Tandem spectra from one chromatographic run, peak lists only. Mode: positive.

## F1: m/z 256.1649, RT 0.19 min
59.0629=18 / 84.0823=9 / 127.0874=17 / 136.9306=12 / 154.9761=32 / 155.0830=13 / 163.0750=81 / 172.9444=31 / 172.9859=10 / 173.1295=9 / 190.9547=9 / 196.9183=9 / 197.0897=14 / 214.1538=40 / 214.9513=36 / 232.9655=49 / 239.1416=82 / 256.1659=100

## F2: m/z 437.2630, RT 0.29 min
59.0626=48 / 149.0206=4 / 195.0346=10 / 196.9156=3 / 256.9653=6 / 274.9741=29 / 290.9223=11 / 292.9852=5 / 294.1802=4 / 332.9273=10 / 334.9108=9 / 336.1937=2 / 350.9881=3 / 352.9226=3 / 377.0710=3 / 379.2161=3 / 395.0014=9 / 437.2567=100

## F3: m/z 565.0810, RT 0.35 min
195.0355=26 / 268.9489=3 / 310.9966=5 / 329.0071=14 / 353.0428=3 / 371.0543=100 / 547.2145=4 / 565.0842=7

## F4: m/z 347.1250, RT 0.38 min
152.9757=16 / 166.9509=25 / 182.8918=17 / 182.9809=16 / 183.0759=9 / 183.1128=7 / 204.0740=24 / 204.1249=100 / 226.0884=8 / 261.1250=11 / 264.9261=22 / 264.9775=17 / 265.0511=9 / 265.1031=23 / 287.0648=8 / 287.0795=13 / 287.0995=20 / 287.1307=7

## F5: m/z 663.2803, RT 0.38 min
166.9503=7 / 186.9959=9 / 204.1216=6 / 260.9275=10 / 268.9994=14 / 276.9008=10 / 287.0984=8 / 299.0094=10 / 346.9950=8 / 347.0690=7 / 347.1138=50 / 347.1598=100 / 347.2332=7 / 498.8669=12 / 498.9288=6 / 499.0260=7 / 522.9065=8 / 602.9922=6

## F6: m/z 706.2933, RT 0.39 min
184.0727=12 / 260.9282=6 / 268.9992=7 / 276.9044=7 / 284.9734=7 / 299.0092=9 / 300.9481=6 / 347.1700=8 / 515.0106=6 / 541.9485=9 / 647.2233=9 / 662.8761=10 / 662.9260=10 / 662.9658=6 / 663.0381=16 / 663.1387=10 / 663.2706=100 / 663.4634=7

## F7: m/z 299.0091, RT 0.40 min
135.0022=60 / 150.9754=3 / 169.0791=3 / 175.0719=3 / 186.9964=24 / 202.9684=100 / 217.0172=22 / 217.0796=9 / 239.0001=23 / 267.1161=5 / 268.9975=11 / 281.1534=4 / 282.2051=4 / 284.9728=65 / 285.1103=13 / 285.1450=6 / 285.1828=5 / 299.0102=30

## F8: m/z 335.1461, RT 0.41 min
136.9399=3 / 138.9373=2 / 186.9943=4 / 202.9680=12 / 217.0167=7 / 217.0812=4 / 233.0864=2 / 236.9165=3 / 238.9995=7 / 253.0279=3 / 269.0006=2 / 282.2070=2 / 284.9719=13 / 299.0107=6 / 299.0920=7 / 299.1294=10 / 299.1691=2 / 335.1469=100

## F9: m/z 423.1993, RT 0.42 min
160.9019=2 / 202.9688=7 / 218.9422=13 / 284.9724=13 / 300.9471=24 / 325.1019=2 / 341.0381=2 / 341.1443=2 / 379.1199=7 / 379.1489=2 / 379.1743=13 / 379.2171=1 / 379.2392=2 / 382.9507=7 / 383.1159=2 / 383.1483=2 / 383.1871=4 / 423.1996=100

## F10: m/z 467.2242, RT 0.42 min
136.9407=3 / 138.9384=6 / 202.9693=8 / 218.9424=18 / 220.9409=6 / 284.9741=15 / 286.9691=3 / 300.9472=42 / 302.9449=13 / 379.1767=3 / 382.9498=6 / 383.1498=2 / 423.2012=31 / 464.9537=20 / 465.1430=3 / 465.1876=7 / 465.2481=4 / 467.2270=100

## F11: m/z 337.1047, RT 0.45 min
151.0846=4 / 162.0965=5 / 175.0787=6 / 183.0771=5 / 205.0834=6 / 213.0178=6 / 233.0922=6 / 254.9748=40 / 255.0989=12 / 259.1378=10 / 276.1714=5 / 277.1051=18 / 277.1136=7 / 277.1586=7 / 279.0929=5 / 291.0913=10 / 319.1959=6 / 337.1024=100

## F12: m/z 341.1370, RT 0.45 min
149.0236=4 / 160.9014=7 / 176.8741=9 / 254.9734=10 / 255.0979=4 / 259.0627=5 / 259.0934=3 / 277.0991=4 / 281.1011=3 / 281.1337=5 / 323.1759=3 / 336.9187=4 / 336.9775=8 / 337.1098=52 / 337.1514=39 / 337.1942=4 / 337.2313=10 / 341.1371=100

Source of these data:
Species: Rattus norvegicus
Preparation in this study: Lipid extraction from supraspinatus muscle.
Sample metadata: setting: left shoulder; time: 0 days after surgery; material: supraspinatus muscle; health: rotator cuff tear
Study: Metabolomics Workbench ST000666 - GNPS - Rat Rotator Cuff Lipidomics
